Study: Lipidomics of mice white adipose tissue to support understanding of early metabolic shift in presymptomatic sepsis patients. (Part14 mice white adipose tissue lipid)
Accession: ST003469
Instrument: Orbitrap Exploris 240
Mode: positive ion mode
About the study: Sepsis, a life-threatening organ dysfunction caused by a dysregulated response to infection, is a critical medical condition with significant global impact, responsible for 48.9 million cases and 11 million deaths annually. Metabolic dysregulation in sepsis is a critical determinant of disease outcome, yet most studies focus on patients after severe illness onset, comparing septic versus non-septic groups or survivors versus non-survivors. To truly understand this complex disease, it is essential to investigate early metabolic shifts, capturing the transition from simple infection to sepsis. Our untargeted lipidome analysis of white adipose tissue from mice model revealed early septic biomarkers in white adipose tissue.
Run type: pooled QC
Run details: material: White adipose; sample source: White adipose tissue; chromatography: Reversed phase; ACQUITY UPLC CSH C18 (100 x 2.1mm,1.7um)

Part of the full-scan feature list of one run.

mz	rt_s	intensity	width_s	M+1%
712.526	336	6.1e5	13	-
670.505	338	6.1e5	5	60
788.269	339	6.6e6	5	71
694.481	339	4.5e6	7	43
926.252	339	4.4e6	7	82
759.204	339	9.4e5	5	-
816.300	339	6.9e5	4	-
817.302	339	6.1e5	4	-
804.265	340	4.8e6	17	75
640.232	340	1.8e6	7	52
938.212	340	1.5e6	6	83
954.243	341	5.4e6	7	92
877.160	341	3.6e6	6	81
933.127	341	3.2e6	6	94
918.149	341	2.7e6	5	90
673.167	341	8.0e5	8	-
503.108	341	6.2e5	8	44
917.151	342	2.8e6	5	-
674.166	342	7.5e5	5	-
1000.267	343	1.4e6	7	89
429.089	343	7.6e5	9	45
1003.264	344	8.1e5	10	-
830.569	344	4.0e6	12	58
902.575	344	2.5e6	7	58
698.500	344	7.9e5	5	44
744.197	345	8.4e5	4	-
818.240	345	6.4e5	6	78
728.231	346	2.0e6	6	61
754.563	346	1.1e6	5	-
742.538	346	7.1e5	7	-
559.398	346	7.0e5	5	46
268.978	346	5.9e5	6	-
202.078	346	6.3e6	7	12
687.105	346	2.6e6	6	-
688.102	346	1.9e6	5	42
671.156	346	1.7e6	8	-
819.282	346	1.3e6	27	-
807.264	346	1.3e6	5	-
780.554	347	7.8e6	8	48
554.442	347	2.1e6	5	38
822.147	347	1.8e6	6	72
203.086	347	1.2e6	15	-
986.216	347	1.0e6	6	87
842.152	347	8.0e5	5	79
762.506	347	7.6e5	6	-
610.504	347	6.6e5	6	-
864.231	347	6.4e6	5	80
801.162	347	4.4e6	5	76
857.130	347	2.5e6	5	61
878.251	347	1.9e6	6	76
707.112	347	7.4e5	9	71
762.543	348	3.9e6	7	55
841.153	348	9.0e5	5	-
669.156	349	2.4e6	10	63
700.197	350	7.3e5	8	62
933.127	351	4.0e6	6	88
910.219	351	2.3e6	8	81
708.555	351	7.4e5	7	-
954.244	351	6.9e6	6	88
919.149	351	2.8e6	6	56
917.151	351	2.6e6	7	-
918.148	351	2.5e6	6	-
791.266	351	1.1e6	6	-
877.160	352	3.0e6	6	77
789.269	352	2.5e6	6	-
939.211	352	1.6e6	6	-
938.211	352	1.4e6	6	-
682.483	352	8.9e5	6	55
555.177	352	7.0e5	38	-
788.269	353	3.0e6	7	-
850.251	353	1.2e6	6	72
640.232	353	8.8e5	7	-
881.159	353	7.7e5	6	-
359.029	353	6.2e5	5	-
355.070	353	3.3e6	6	29
790.269	353	2.2e6	6	-
792.266	353	5.8e5	5	-
647.144	354	2.2e6	6	55
668.263	354	2.0e6	6	-
669.262	354	1.5e6	5	-
519.139	354	1.4e6	8	48
445.120	355	6.2e6	6	38
741.195	355	2.0e6	7	-
689.561	355	1.5e6	7	53
820.282	355	8.5e5	23	66
832.294	355	3.3e6	5	61
805.265	355	1.6e6	8	-
743.194	355	1.3e6	6	36
225.043	355	9.6e5	6	-
517.902	355	8.8e5	6	64
797.163	355	8.4e5	6	-
781.187	355	7.4e5	6	-
742.196	356	1.6e6	7	-
519.438	357	3.9e6	5	41
570.546	357	1.3e6	5	32
479.446	358	3.4e6	6	37
542.515	358	1.1e6	5	47
793.559	358	6.2e5	6	-
514.483	358	6.0e5	6	-
927.251	358	2.0e6	8	84
662.513	358	9.1e5	7	41
818.242	359	4.3e6	6	74
926.251	359	2.0e6	9	-
670.508	359	1.2e6	4	41
788.197	359	8.2e5	5	61
804.227	360	4.0e6	6	68
745.154	360	3.7e6	6	66
793.210	360	3.2e6	6	48
752.560	360	5.9e5	8	44
783.110	360	3.7e6	6	72
767.135	360	1.9e6	6	72
577.127	361	2.4e6	5	49
673.241	361	2.0e6	7	47
698.274	362	1.5e6	6	63
1000.268	362	1.2e6	6	92
896.166	362	7.4e5	7	-
972.164	362	3.7e6	6	90
744.260	362	2.2e6	17	-
1001.196	362	1.0e6	6	81
1000.195	362	9.1e5	6	-
897.166	362	7.0e5	7	78
1028.227	363	1.8e6	6	92
764.556	364	1.2e6	5	-
723.143	365	2.5e6	4	-
725.141	365	1.7e6	3	-
730.245	365	1.4e6	3	59
596.137	366	7.5e6	4	-
724.143	366	2.2e6	3	-
745.261	366	1.8e6	16	62
806.570	366	8.3e6	6	53
579.105	366	2.1e6	3	-
782.565	366	1.3e6	5	-
597.134	367	5.3e6	4	43
563.074	367	1.3e6	4	-
301.059	368	3.2e6	10	-
876.178	369	2.8e6	3	-
415.037	369	2.7e6	8	-
877.262	369	6.3e6	10	-
225.043	369	6.1e6	8	-
281.051	369	4.0e6	7	-
266.999	369	3.2e6	5	-
341.018	369	3.0e6	7	-
213.059	369	2.9e6	7	-
213.315	369	2.5e6	8	-
852.388	370	6.9e6	6	-
852.110	370	6.9e6	8	56
212.566	370	6.6e6	8	-
223.064	370	6.4e6	7	-
730.538	370	5.6e6	11	-
865.268	370	3.9e6	9	80
389.112	370	3.4e6	7	-
902.264	370	2.8e6	8	-
227.450	370	2.6e6	9	-
212.937	370	2.1e6	8	-
213.309	370	1.9e6	8	-
229.001	370	1.7e6	7	-
891.277	371	7.6e6	9	-
297.082	371	4.3e6	8	-
503.108	371	3.0e6	8	-
227.452	371	2.5e6	5	-
833.242	371	2.4e6	6	-
285.010	371	7.6e6	8	31
308.026	371	6.2e6	6	-
300.061	371	4.9e6	5	-
212.816	371	4.8e6	8	-
835.231	371	4.0e6	9	85
227.022	371	3.9e6	7	-
213.065	371	3.7e6	8	-
212.559	371	3.2e6	8	-
864.266	372	4.7e6	10	-
463.130	372	4.1e6	7	-
896.297	372	3.5e6	10	-
248.059	372	2.7e6	8	-
901.262	372	2.7e6	10	-
731.543	372	2.6e6	8	-
742.537	373	3.5e6	3	-
807.571	373	2.2e6	5	-
719.571	373	2.4e6	5	-
884.280	374	2.7e6	5	-
876.178	375	1.6e6	3	-
762.180	375	1.2e6	10	-
720.496	376	7.2e6	7	-
738.543	376	4.6e6	9	52
520.139	376	3.3e6	7	-
582.473	376	1.7e6	6	-
780.229	377	1.5e6	18	-
718.538	377	3.7e6	8	42
609.189	377	3.4e6	5	49
521.137	377	2.2e6	5	39
654.247	377	9.7e5	6	-
238.099	377	9.4e5	18	-
519.139	378	5.5e6	6	-
707.169	378	3.7e6	7	59
721.500	378	3.3e6	6	-
568.458	378	1.8e6	5	46
655.248	378	8.5e5	3	-
758.276	379	2.1e6	8	-
759.277	379	1.8e6	8	69
631.214	379	1.2e6	4	-
710.169	379	9.2e5	8	50
